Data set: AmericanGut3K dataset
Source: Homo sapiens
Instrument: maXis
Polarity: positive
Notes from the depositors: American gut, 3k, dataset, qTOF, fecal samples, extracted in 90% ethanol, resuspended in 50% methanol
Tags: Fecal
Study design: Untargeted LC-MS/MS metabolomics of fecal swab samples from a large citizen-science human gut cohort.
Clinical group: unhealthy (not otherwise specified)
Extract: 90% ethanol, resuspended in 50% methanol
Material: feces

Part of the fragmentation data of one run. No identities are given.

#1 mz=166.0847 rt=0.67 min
-----
x=84.9603 y=12
x=120.0793 y=100
x=125.9840 y=3
x=131.0435 y=4
x=132.0504 y=4
x=143.9633 y=4
x=144.0014 y=4
x=166.0857 y=37
-----

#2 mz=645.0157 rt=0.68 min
-----
x=146.1390 y=74
x=264.9825 y=49
x=268.9554 y=70
x=291.0256 y=49
x=415.0746 y=58
x=488.9981 y=100
x=617.2589 y=51
x=625.8233 y=60
x=629.6636 y=56
x=641.5023 y=70
-----

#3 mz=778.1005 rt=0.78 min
-----
x=157.0803 y=100
x=158.0858 y=14
x=159.0483 y=8
x=256.0076 y=18
x=355.2125 y=6
x=489.7475 y=10
x=622.0175 y=10
x=644.0133 y=7
x=710.2343 y=7
x=713.1919 y=7
-----

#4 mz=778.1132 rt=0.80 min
-----
x=157.0830 y=100
x=158.0871 y=19
x=379.9743 y=10
x=425.3765 y=7
x=515.9366 y=10
x=559.4123 y=12
x=581.6104 y=8
x=653.1480 y=10
x=714.1359 y=9
x=724.9642 y=7
-----

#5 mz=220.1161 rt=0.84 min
-----
x=90.0530 y=37
x=98.0234 y=5
x=124.0683 y=5
x=162.9952 y=5
x=163.1511 y=5
x=202.1019 y=7
x=207.9561 y=5
x=209.0635 y=9
x=218.1005 y=6
x=220.1154 y=100
-----

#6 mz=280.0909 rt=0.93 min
-----
x=163.0261 y=34
x=180.9725 y=28
x=183.0559 y=22
x=204.0439 y=22
x=207.0494 y=100
x=220.0777 y=56
x=233.0637 y=48
x=251.0718 y=59
x=251.0966 y=36
x=264.0078 y=21
-----

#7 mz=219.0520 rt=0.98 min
-----
x=96.9979 y=19
x=102.9592 y=22
x=112.9936 y=22
x=130.9960 y=19
x=173.0432 y=22
x=189.0400 y=25
x=207.0485 y=40
x=212.0824 y=25
x=217.1044 y=87
x=219.0497 y=100
-----

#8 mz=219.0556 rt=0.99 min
-----
x=90.0522 y=23
x=177.9374 y=12
x=178.9420 y=13
x=184.0956 y=20
x=186.9267 y=13
x=189.0432 y=13
x=191.0550 y=27
x=194.0346 y=14
x=215.0628 y=14
x=217.1039 y=100
-----

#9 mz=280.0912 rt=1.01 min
-----
x=118.9984 y=24
x=163.0241 y=30
x=175.0768 y=26
x=193.0531 y=24
x=210.0648 y=51
x=221.0782 y=32
x=251.0690 y=26
x=251.0932 y=68
x=252.0937 y=36
x=280.0928 y=100
-----

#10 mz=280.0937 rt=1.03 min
-----
x=183.0560 y=45
x=193.0391 y=29
x=198.1810 y=34
x=219.0754 y=27
x=220.0837 y=37
x=249.0692 y=32
x=251.0964 y=57
x=252.0945 y=75
x=261.0792 y=34
x=280.0927 y=100
-----

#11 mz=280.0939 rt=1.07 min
-----
x=123.0774 y=44
x=164.9895 y=27
x=183.0543 y=24
x=191.0603 y=24
x=210.0688 y=36
x=220.0845 y=47
x=233.0830 y=33
x=248.0658 y=27
x=251.0958 y=100
x=280.0933 y=99
-----

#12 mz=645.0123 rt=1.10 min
-----
x=125.9862 y=52
x=201.8658 y=56
x=274.9381 y=100
x=357.9061 y=60
x=405.3013 y=48
x=481.5869 y=50
x=567.7622 y=50
x=604.0102 y=67
x=622.0306 y=50
x=641.9865 y=48
-----
